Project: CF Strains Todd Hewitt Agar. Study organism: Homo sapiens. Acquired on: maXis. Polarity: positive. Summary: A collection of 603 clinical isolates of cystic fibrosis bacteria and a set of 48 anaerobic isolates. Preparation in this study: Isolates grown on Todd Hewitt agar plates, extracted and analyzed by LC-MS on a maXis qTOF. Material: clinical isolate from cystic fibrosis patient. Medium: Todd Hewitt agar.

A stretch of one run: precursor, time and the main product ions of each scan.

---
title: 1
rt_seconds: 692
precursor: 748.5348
mass_to_charge: [748.5323,746.6801,746.4282,745.5464,744.5305,702.4094,690.5284,689.5147,688.5175,667.5233,666.5312,576.3896,428.2112,363.1812,340.0104,338.0631,330.1420,229.0983,226.9530,210.0743,200.9549,143.1239]
RelativeIntensity: [999,158,143,127,283,232,123,383,265,150,410,210,125,114,111,109,116,138,227,114,205,120]

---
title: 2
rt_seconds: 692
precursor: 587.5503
mass_to_charge: [587.5503,585.4896,579.8688,567.4468,555.4732,549.3945,523.8750,459.3167,419.3963,358.3896,353.0506,315.3224,298.0257,280.8871,278.3109,262.1402,254.9833,226.9505,176.0629,106.9630,90.9768,80.9471]
RelativeIntensity: [999,155,138,138,138,135,133,140,182,160,165,167,135,138,162,133,143,217,153,130,133,162]

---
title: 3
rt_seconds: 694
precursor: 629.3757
mass_to_charge: [629.3751,626.5696,625.3024,624.9396,561.0395,464.8376,421.7979,386.7367,320.8677,298.0130,270.9811,256.9586,252.8865,243.9509,226.9492,223.0627,218.9284,175.1315,175.0368,163.0055,117.0551,90.9776]
RelativeIntensity: [999,38,30,34,34,29,34,30,30,41,33,33,40,31,77,29,32,30,37,32,35,49]

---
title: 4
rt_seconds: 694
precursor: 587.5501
mass_to_charge: [587.5485,519.3716,459.3123,417.2255,415.2831,402.7875,348.8056,280.1880,248.8876,244.8366,242.2771,217.9295,216.9273,190.9007,167.8274,158.0864,135.0113,132.9863,119.0530,90.9769,86.0972,80.9490]
RelativeIntensity: [999,120,154,114,116,120,136,161,120,125,125,203,140,138,125,129,116,116,116,123,172,161]

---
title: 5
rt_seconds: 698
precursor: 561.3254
mass_to_charge: [561.3286,559.5168,559.3837,540.5059,537.7917,515.3202,451.3019,449.2818,418.9434,371.1447,370.2758,357.1504,356.7043,310.2986,254.9761,200.9722,193.1146,176.0633,162.9972,160.0312,158.9592,142.9356]
RelativeIntensity: [867,999,715,125,177,206,116,206,130,118,121,156,127,127,123,112,123,121,177,156,125,118]

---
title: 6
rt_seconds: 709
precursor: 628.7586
mass_to_charge: [626.9130,626.4055,625.9030,591.4769,587.4386,586.4415,586.0119,581.3773,545.9840,534.5021,531.4503,531.3815,530.3771,517.3748,493.0074,474.4008,474.3145,371.7510,331.2116,252.9651,243.1222,234.1768]
RelativeIntensity: [118,140,120,118,180,999,118,132,113,130,132,173,404,144,108,159,455,190,125,140,116,132]

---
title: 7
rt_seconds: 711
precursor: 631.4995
mass_to_charge: [629.4734,629.4415,629.1717,629.1118,629.0769,588.4476,587.4445,586.9042,586.4419,532.4697,532.3868,531.3730,530.4486,530.3792,475.3170,474.3145,434.0652,419.2524,418.2565,410.2228,399.2093,398.2963]
RelativeIntensity: [110,95,103,150,93,209,314,98,889,105,120,407,96,554,150,999,105,108,226,100,110,95]

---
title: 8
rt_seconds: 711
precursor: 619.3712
mass_to_charge: [619.3721,617.4559,617.4385,617.4218,581.4796,574.3704,573.3681,530.9478,509.4532,505.3157,495.3953,474.3138,473.9909,437.2767,418.2824,391.2500,389.2530,342.2141,268.1420,216.9185,176.0669,135.0023]
RelativeIntensity: [999,255,136,136,133,150,145,121,114,119,112,112,105,131,128,126,105,159,155,119,109,112]

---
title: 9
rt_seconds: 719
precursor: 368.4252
mass_to_charge: [368.4203,340.3596,325.3375,324.3210,302.2144,230.1376,185.8923,184.9259,184.1644,183.1827,176.0664,166.0127,135.0055,132.9828,111.0486,99.0427,56.0328]
RelativeIntensity: [999,99,93,131,71,61,105,87,105,176,133,135,121,89,131,79,71]

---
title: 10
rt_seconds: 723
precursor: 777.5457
mass_to_charge: [777.5474,775.5249,738.9702,708.5047,669.1027,594.0242,559.3323,494.9974,492.7929,407.9397,389.8638,371.8793,311.0180,285.1012,226.9483,208.8939,204.0580,200.9660,176.0673,131.0872,119.1021,112.1198]
RelativeIntensity: [999,715,137,149,163,149,142,135,149,161,154,137,225,168,144,144,151,137,137,140,194,130]

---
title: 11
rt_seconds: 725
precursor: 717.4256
mass_to_charge: [717.4260,715.5023,608.4061,577.5162,499.2970,498.2786,497.2811,496.3002,429.3412,379.9274,346.9868,338.1493,312.0370,266.2457,242.9397,234.8944,216.9226,203.1279,194.9919,151.1125,133.0865,89.0470]
RelativeIntensity: [261,105,127,92,85,296,999,136,85,129,89,94,132,88,92,116,146,83,103,180,151,92]

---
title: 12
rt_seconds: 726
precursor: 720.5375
mass_to_charge: [720.5405,718.4331,608.4103,577.5009,548.3956,498.2840,497.2792,491.8885,391.1718,377.0493,371.2354,278.1599,243.0216,227.1231,226.9509,216.9259,203.1275,200.1135,177.1168,158.9673,148.9386,105.0303]
RelativeIntensity: [999,185,402,158,182,211,491,158,156,160,163,165,182,158,232,240,151,156,151,223,151,175]

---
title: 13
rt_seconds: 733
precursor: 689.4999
mass_to_charge: [689.4996,687.5396,687.4463,686.4504,581.4062,577.3732,556.3683,552.5066,524.9993,504.2872,457.3078,354.9431,352.9002,296.1206,270.9743,257.0794,242.2932,230.2088,226.9529,216.9198,90.9806,80.9471]
RelativeIntensity: [999,272,344,179,130,262,128,153,144,137,170,132,144,128,135,123,151,142,506,202,167,167]

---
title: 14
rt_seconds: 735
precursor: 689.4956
mass_to_charge: [689.4973,687.5863,687.5057,687.4467,685.9099,649.4230,591.5377,577.3702,557.6986,551.5182,477.0787,465.2532,352.8898,323.0419,284.9182,226.9494,218.9244,175.0360,172.0375,162.0518,107.0860,90.9798]
RelativeIntensity: [999,118,149,130,130,122,128,305,120,135,130,172,137,122,143,345,151,135,133,135,116,118]

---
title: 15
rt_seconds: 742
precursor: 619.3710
mass_to_charge: [619.3715,617.4062,615.6106,583.3932,579.4578,557.4668,322.8793,259.0630,243.9478,226.9571,216.9227,210.0117,206.8919,178.1541,177.0520,176.0700,172.0332,158.9625,148.0316,135.0021,117.0874,90.9778]
RelativeIntensity: [999,209,184,204,269,156,173,190,147,178,258,173,141,133,218,207,153,150,153,167,192,147]

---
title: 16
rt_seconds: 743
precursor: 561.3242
mass_to_charge: [561.3292,559.5147,559.4543,559.3900,516.3712,515.3220,473.2928,458.3155,457.2831,371.1583,310.3153,269.9900,254.9830,239.1554,233.0737,226.9530,218.9157,170.0232,158.9656,134.0220,126.0592,90.9731]
RelativeIntensity: [999,342,165,736,129,139,124,122,105,127,120,124,120,120,134,268,112,124,227,127,108,131]

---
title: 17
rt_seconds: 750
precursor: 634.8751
mass_to_charge: [632.3942,631.5666,631.4138,585.5330,381.0827,371.1708,355.0237,347.8945,332.9419,331.1090,310.3666,277.2459,237.9112,226.9516,216.9257,199.0965,176.0630,175.0305,159.9681,158.9632,98.0347,87.0455]
RelativeIntensity: [197,112,126,120,108,134,149,116,124,136,108,153,110,999,161,122,159,116,120,226,128,110]

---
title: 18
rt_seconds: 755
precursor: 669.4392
mass_to_charge: [669.4411,667.5886,667.4870,328.9012,298.0452,294.1866,288.9423,287.1811,268.9690,228.9670,226.9503,216.9201,211.9742,202.0460,200.9496,175.0360,172.9775,158.9628,158.9091,136.0614,117.0868,80.9379]
RelativeIntensity: [999,92,77,73,72,85,80,88,70,73,187,153,88,80,80,81,70,72,96,73,70,81]

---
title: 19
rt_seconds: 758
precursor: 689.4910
mass_to_charge: [689.4930,687.4380,686.4470,643.4506,591.3897,579.3965,577.3803,551.4946,535.3436,484.9633,465.2361,430.9018,389.9215,352.8975,332.1358,331.1402,308.2886,247.9827,226.9522,216.9235,200.9485,188.9783]
RelativeIntensity: [999,192,142,188,133,153,160,127,123,116,212,129,140,201,120,131,122,144,212,330,166,118]

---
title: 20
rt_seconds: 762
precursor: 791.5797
mass_to_charge: [791.5885,789.5549,734.5281,664.0355,655.9155,518.8091,391.8900,382.9922,362.9271,360.8434,355.0328,346.7809,298.0239,294.9366,279.0906,243.9474,227.9551,226.9545,216.9212,204.9973,158.9622,80.9489]
RelativeIntensity: [604,254,226,206,234,197,238,230,250,226,206,242,197,230,439,266,266,999,242,246,210,254]

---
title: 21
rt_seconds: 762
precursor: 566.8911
mass_to_charge: [564.4518,451.1761,431.0284,382.9526,332.1960,327.3424,310.3141,309.3246,299.3015,282.2784,281.3396,246.1315,227.9589,226.9509,219.9229,178.0022,166.0905,158.9656,135.0039,132.0042,118.0634,90.9777]
RelativeIntensity: [106,111,101,92,121,161,90,90,127,95,102,113,128,999,88,102,88,128,182,108,116,210]

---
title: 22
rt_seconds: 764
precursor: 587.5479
mass_to_charge: [587.5479,565.5464,520.2566,459.3312,420.8938,315.9740,314.8725,311.3058,299.1852,291.2407,282.2732,259.1156,227.9480,226.9490,216.9192,200.8788,184.8832,181.0220,176.0697,158.9641,90.9763,86.0985]
RelativeIntensity: [999,129,138,205,114,125,109,147,125,132,154,127,143,154,223,116,112,109,147,136,187,134]

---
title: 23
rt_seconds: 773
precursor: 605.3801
mass_to_charge: [605.3784,603.5037,603.4146,603.0744,602.4789,562.4248,540.4067,538.4808,538.3978,537.3887,530.6130,470.9617,463.1856,445.0847,387.3984,371.2505,355.2028,336.9832,326.9363,264.9653,226.9432,157.0794]
RelativeIntensity: [211,69,311,84,91,88,113,100,117,999,81,70,92,70,73,103,81,72,73,81,77,83]

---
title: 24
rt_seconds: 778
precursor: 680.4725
mass_to_charge: [677.4045,669.2274,664.4459,663.4467,609.4014,608.3953,607.3851,581.5912,553.3411,552.3292,551.3242,516.9847,496.2650,495.2617,439.2011,429.0745,408.0176,350.9913,326.3564,270.9777,218.9210,164.9227]
RelativeIntensity: [346,153,582,684,180,297,999,165,201,214,918,168,498,598,175,153,183,173,170,153,178,160]

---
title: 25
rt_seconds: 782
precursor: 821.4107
mass_to_charge: [819.6488,818.6514,762.5078,690.1607,688.4840,687.4365,686.4391,685.4358,594.4771,515.3365,443.1514,430.9088,429.2309,384.9001,362.9340,354.9026,345.9922,277.1209,186.1210,159.1825,158.1333,155.1156]
RelativeIntensity: [96,120,63,67,81,192,683,999,60,69,71,111,60,69,108,75,87,70,63,63,70,61]

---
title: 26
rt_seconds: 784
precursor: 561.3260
mass_to_charge: [561.3217,559.5983,559.5173,559.3792,518.9761,518.3469,516.3263,515.3261,514.2410,500.4635,493.3689,457.2717,398.0052,353.2330,229.1931,226.9565,216.9381,202.0307,190.0470,176.0715,158.9693,134.0240]
RelativeIntensity: [520,90,95,999,105,117,84,164,92,101,90,88,111,90,125,125,125,99,125,90,76,113]

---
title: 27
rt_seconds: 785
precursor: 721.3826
mass_to_charge: [686.3149,685.4445,685.3176,664.3447,663.3392,609.2847,608.2878,607.2871,577.4161,552.2388,551.2315,496.1953,495.1789]
RelativeIntensity: [74,31,999,30,64,22,52,162,32,43,126,43,53]

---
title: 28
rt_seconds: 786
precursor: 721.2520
mass_to_charge: [686.1981,685.1938,664.2243,663.2192,608.1814,607.1754,552.1367,551.1374,496.0875,495.0920]
RelativeIntensity: [45,999,54,112,58,122,35,49,30,55]

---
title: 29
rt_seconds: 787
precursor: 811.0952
mass_to_charge: [772.3788,687.1979,686.2794,686.1915,685.3096,685.1930,684.8979,684.3727,551.1284,415.8229,269.9364,222.7989,216.8465,158.9081,151.0431,149.0562,148.0340,146.1025,146.0624,130.8638,117.0519,87.0130]
RelativeIntensity: [71,198,69,674,85,999,72,73,69,72,97,93,127,64,83,62,85,79,68,76,109,89]

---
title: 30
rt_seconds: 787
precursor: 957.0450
mass_to_charge: [818.4401,774.4738,733.2059,686.1901,685.1951,582.5750,577.2908,546.6581,480.7639,458.1184,417.0965,396.8693,299.0396,297.1857,294.8340,292.8807,291.1621,252.8213,252.7803,228.8711,226.8712,158.9118]
RelativeIntensity: [68,85,78,179,179,68,71,87,87,90,84,70,75,73,143,110,67,82,141,117,999,199]

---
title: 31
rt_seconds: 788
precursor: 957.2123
mass_to_charge: [763.3636,686.3121,685.3142,482.8893,412.7796,362.8612,299.1319,298.8295,297.1790,294.8860,293.0642,252.8315,234.1279,227.9128,226.9110,215.8257,184.8557,150.9470,97.9837,92.0287,87.0321,86.1126]
RelativeIntensity: [136,147,177,122,85,103,101,93,103,262,93,153,87,193,999,89,84,98,85,103,93,89]

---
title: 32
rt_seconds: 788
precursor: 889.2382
mass_to_charge: [887.4348,885.4671,686.3130,685.3077,530.6798,448.9103,430.8432,420.7982,412.7755,316.1439,231.0903,230.0988,229.0993,229.0762,229.0251,226.9109,226.0507,225.1702,225.0924,175.0256,158.9362,60.9037]
RelativeIntensity: [135,126,117,316,115,113,122,122,124,124,113,334,221,141,130,999,135,108,221,130,546,108]

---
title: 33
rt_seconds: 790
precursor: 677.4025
mass_to_charge: [677.4124,664.4559,663.4497,663.2524,608.3947,607.3898,607.2960,553.2320,552.3301,551.3267,549.4744,531.5201,496.2701,495.3247,495.2649,439.1982,407.9714,344.2660,336.9263,270.9724,202.8386,200.9488]
RelativeIntensity: [52,174,546,22,245,999,22,26,240,849,23,25,147,36,608,99,23,24,31,23,21,42]
